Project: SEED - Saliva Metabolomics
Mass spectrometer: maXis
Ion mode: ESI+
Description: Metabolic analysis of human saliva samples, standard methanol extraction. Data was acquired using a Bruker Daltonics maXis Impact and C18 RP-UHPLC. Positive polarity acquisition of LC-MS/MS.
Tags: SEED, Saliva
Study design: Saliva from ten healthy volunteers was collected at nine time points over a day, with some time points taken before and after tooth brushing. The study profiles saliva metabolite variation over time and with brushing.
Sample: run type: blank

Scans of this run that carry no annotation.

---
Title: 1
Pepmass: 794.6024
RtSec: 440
msms:
  - [146.9812, 68]
  - [184.0737, 999]
  - [185.0774, 127]
  - [589.5496, 39]
  - [606.5535, 134]
  - [607.5581, 47]
  - [735.5299, 169]
  - [736.5328, 95]
  - [791.6299, 38]
  - [794.6011, 114]

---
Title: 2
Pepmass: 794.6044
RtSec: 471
msms:
  - [146.9819, 50]
  - [184.0738, 999]
  - [185.0772, 150]
  - [186.0786, 62]
  - [605.5497, 35]
  - [606.5543, 132]
  - [735.5288, 72]
  - [736.5427, 40]
  - [791.6260, 33]
  - [794.6035, 87]

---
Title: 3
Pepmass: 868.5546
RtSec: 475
msms:
  - [146.9828, 415]
  - [605.5505, 125]
  - [627.5364, 212]
  - [628.5338, 118]
  - [685.6145, 113]
  - [751.5275, 482]
  - [752.5277, 164]
  - [810.6000, 999]
  - [811.6028, 484]
  - [868.5665, 153]

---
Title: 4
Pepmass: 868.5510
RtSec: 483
msms:
  - [146.9829, 310]
  - [184.0736, 113]
  - [605.5490, 104]
  - [627.5320, 247]
  - [685.6123, 153]
  - [751.5290, 305]
  - [752.5241, 103]
  - [810.6004, 999]
  - [811.6026, 465]
  - [868.5553, 127]

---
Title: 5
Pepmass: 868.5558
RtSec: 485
msms:
  - [146.9818, 408]
  - [605.5505, 226]
  - [627.5331, 375]
  - [685.6111, 138]
  - [751.5204, 494]
  - [752.5276, 170]
  - [810.5967, 999]
  - [811.5963, 609]
  - [812.6069, 131]
  - [868.5565, 175]

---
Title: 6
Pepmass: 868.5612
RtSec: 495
msms:
  - [146.9819, 361]
  - [605.5518, 187]
  - [627.5290, 272]
  - [685.6140, 135]
  - [751.5265, 406]
  - [752.5261, 190]
  - [810.5990, 999]
  - [811.6013, 490]
  - [812.6003, 192]
  - [868.5562, 158]

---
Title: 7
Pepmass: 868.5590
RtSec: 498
msms:
  - [146.9829, 276]
  - [184.0750, 118]
  - [605.5524, 168]
  - [627.5293, 212]
  - [628.5385, 112]
  - [751.5226, 292]
  - [752.5253, 191]
  - [810.5988, 999]
  - [811.5991, 405]
  - [868.5525, 129]

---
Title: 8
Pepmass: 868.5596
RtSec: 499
msms:
  - [146.9823, 453]
  - [184.0744, 171]
  - [605.5477, 109]
  - [627.5347, 252]
  - [751.5231, 385]
  - [752.5251, 215]
  - [810.5994, 999]
  - [811.5989, 632]
  - [812.5963, 128]
  - [868.5475, 164]

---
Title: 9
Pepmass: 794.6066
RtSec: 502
msms:
  - [146.9819, 46]
  - [184.0735, 999]
  - [185.0767, 162]
  - [186.0782, 118]
  - [606.5535, 117]
  - [607.5587, 38]
  - [735.5287, 117]
  - [736.5308, 53]
  - [791.6234, 54]
  - [794.6038, 130]

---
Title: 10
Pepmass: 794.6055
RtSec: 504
msms:
  - [146.9819, 31]
  - [184.0738, 999]
  - [185.0769, 150]
  - [186.0781, 94]
  - [605.5531, 36]
  - [606.5574, 101]
  - [607.5540, 37]
  - [735.5264, 43]
  - [791.6271, 43]
  - [794.6030, 43]

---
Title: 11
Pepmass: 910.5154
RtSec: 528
msms:
  - [146.9808, 96]
  - [184.0739, 210]
  - [283.0187, 119]
  - [283.9977, 48]
  - [303.9893, 48]
  - [305.9818, 999]
  - [306.9821, 164]
  - [307.9815, 69]
  - [784.5750, 42]
  - [810.5992, 57]

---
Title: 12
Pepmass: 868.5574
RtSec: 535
msms:
  - [146.9820, 362]
  - [184.0743, 183]
  - [207.9984, 188]
  - [605.5513, 202]
  - [627.5347, 283]
  - [685.6090, 356]
  - [751.5284, 556]
  - [752.5315, 262]
  - [810.5969, 999]
  - [811.6014, 646]

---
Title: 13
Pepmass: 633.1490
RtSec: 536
msms:
  - [223.0640, 86]
  - [283.0477, 38]
  - [287.0055, 51]
  - [299.0620, 42]
  - [301.0604, 56]
  - [355.0708, 104]
  - [356.0713, 92]
  - [357.0680, 181]
  - [373.0980, 42]
  - [633.1483, 999]

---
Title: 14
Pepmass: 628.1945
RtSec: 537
msms:
  - [223.0636, 442]
  - [225.0437, 193]
  - [281.0508, 134]
  - [285.0107, 304]
  - [299.0615, 280]
  - [355.0698, 999]
  - [356.0715, 367]
  - [357.0688, 211]
  - [359.0265, 216]
  - [371.1004, 154]

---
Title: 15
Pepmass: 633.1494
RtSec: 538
msms:
  - [223.0648, 70]
  - [285.0122, 61]
  - [299.0622, 99]
  - [301.0579, 102]
  - [355.0699, 83]
  - [356.0706, 140]
  - [357.0702, 118]
  - [358.0683, 102]
  - [373.0994, 49]
  - [633.1508, 999]

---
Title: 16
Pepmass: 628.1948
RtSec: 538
msms:
  - [223.0645, 596]
  - [225.0449, 360]
  - [266.9998, 192]
  - [285.0098, 378]
  - [299.0642, 325]
  - [355.0697, 999]
  - [356.0695, 489]
  - [357.0677, 259]
  - [359.0280, 151]
  - [371.1002, 165]

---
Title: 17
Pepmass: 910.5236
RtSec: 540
msms:
  - [146.9808, 61]
  - [184.0719, 148]
  - [283.0202, 129]
  - [303.9884, 60]
  - [305.9815, 999]
  - [306.9851, 158]
  - [627.5287, 40]
  - [782.5681, 65]
  - [908.5374, 52]
  - [910.5264, 401]

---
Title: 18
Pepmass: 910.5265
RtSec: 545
msms:
  - [146.9842, 52]
  - [184.0729, 187]
  - [246.9086, 54]
  - [283.0192, 214]
  - [305.9813, 999]
  - [306.9823, 216]
  - [307.9800, 55]
  - [649.5166, 61]
  - [908.5171, 53]
  - [910.5263, 408]

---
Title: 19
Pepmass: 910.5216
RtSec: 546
msms:
  - [146.9827, 63]
  - [184.0748, 189]
  - [283.0182, 207]
  - [303.9860, 37]
  - [305.9826, 999]
  - [306.9839, 256]
  - [307.9797, 37]
  - [782.5723, 56]
  - [908.5261, 37]
  - [910.5231, 363]

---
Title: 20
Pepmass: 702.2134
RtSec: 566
msms:
  - [184.0738, 999]
  - [223.0642, 241]
  - [225.0442, 119]
  - [285.0105, 164]
  - [299.0620, 230]
  - [341.0179, 135]
  - [355.0706, 562]
  - [356.0716, 197]
  - [359.0286, 214]
  - [371.1021, 141]

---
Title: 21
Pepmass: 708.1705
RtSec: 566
msms:
  - [184.0737, 999]
  - [185.0771, 58]
  - [358.0695, 31]
  - [708.1690, 253]

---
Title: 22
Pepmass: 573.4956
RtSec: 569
msms:
  - [571.4656, 15]
  - [573.4977, 999]

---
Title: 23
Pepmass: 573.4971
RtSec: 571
msms:
  - [573.3673, 28]
  - [573.4955, 999]

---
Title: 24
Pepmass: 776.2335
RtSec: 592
msms:
  - [184.0741, 386]
  - [223.0641, 315]
  - [281.0519, 237]
  - [285.0101, 217]
  - [299.0623, 411]
  - [355.0706, 999]
  - [356.0717, 360]
  - [359.0293, 332]
  - [371.1013, 324]
  - [429.0879, 217]

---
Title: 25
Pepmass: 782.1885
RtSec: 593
msms:
  - [146.9825, 87]
  - [184.0739, 999]
  - [185.0759, 45]
  - [337.2761, 57]
  - [355.0713, 60]
  - [356.0724, 60]
  - [357.0695, 68]
  - [358.0688, 48]
  - [361.0248, 32]
  - [782.1895, 365]

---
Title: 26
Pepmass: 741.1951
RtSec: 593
msms:
  - [149.0461, 144]
  - [167.0568, 212]
  - [184.0741, 999]
  - [281.0546, 162]
  - [282.2805, 254]
  - [299.0614, 505]
  - [300.0641, 175]
  - [308.2946, 168]
  - [359.0311, 175]
  - [415.0384, 149]

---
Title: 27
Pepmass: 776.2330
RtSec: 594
msms:
  - [184.0736, 999]
  - [223.0644, 245]
  - [285.0099, 167]
  - [299.0629, 248]
  - [355.0702, 608]
  - [356.0714, 243]
  - [357.0682, 116]
  - [359.0272, 235]
  - [371.1022, 199]
  - [429.0886, 134]

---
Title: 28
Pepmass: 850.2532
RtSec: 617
msms:
  - [223.0643, 183]
  - [285.0104, 124]
  - [299.0616, 235]
  - [341.0186, 133]
  - [355.0704, 999]
  - [356.0714, 297]
  - [357.0681, 188]
  - [359.0290, 211]
  - [371.1020, 395]
  - [429.0905, 240]

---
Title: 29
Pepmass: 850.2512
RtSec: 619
msms:
  - [223.0638, 205]
  - [281.0515, 132]
  - [285.0072, 149]
  - [299.0624, 318]
  - [355.0710, 999]
  - [356.0707, 293]
  - [359.0282, 345]
  - [371.1031, 229]
  - [429.0924, 227]
  - [445.1234, 136]

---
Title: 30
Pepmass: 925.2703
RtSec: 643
msms:
  - [223.0641, 207]
  - [285.0091, 165]
  - [299.0625, 263]
  - [341.0195, 175]
  - [355.0710, 999]
  - [356.0728, 399]
  - [357.0658, 254]
  - [359.0284, 383]
  - [371.1019, 458]
  - [429.0889, 396]

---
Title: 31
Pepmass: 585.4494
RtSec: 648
msms:
  - [196.8665, 35]
  - [299.1265, 46]
  - [529.3881, 102]
  - [585.4512, 999]

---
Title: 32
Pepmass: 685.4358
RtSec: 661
msms:
  - [685.4362, 999]

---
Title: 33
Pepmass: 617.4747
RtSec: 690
msms:
  - [540.0067, 33]
  - [559.5179, 999]
  - [560.5203, 404]
  - [561.5239, 39]

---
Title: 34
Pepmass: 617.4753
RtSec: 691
msms:
  - [540.0063, 34]
  - [559.5176, 999]
  - [560.5216, 369]
  - [561.5258, 58]
  - [615.5787, 42]

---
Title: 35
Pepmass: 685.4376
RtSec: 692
msms:
  - [80.9480, 53]
  - [191.0308, 54]
  - [197.0782, 51]
  - [337.1273, 53]
  - [559.5164, 350]
  - [560.5126, 89]
  - [625.3220, 53]
  - [683.6151, 55]
  - [685.4330, 999]

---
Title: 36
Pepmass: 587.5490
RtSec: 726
msms:
  - [80.9489, 180]
  - [107.9665, 118]
  - [123.0398, 83]
  - [158.9634, 135]
  - [184.8902, 69]
  - [196.8619, 81]
  - [216.9259, 70]
  - [226.9525, 96]
  - [585.5369, 72]
  - [587.5477, 999]
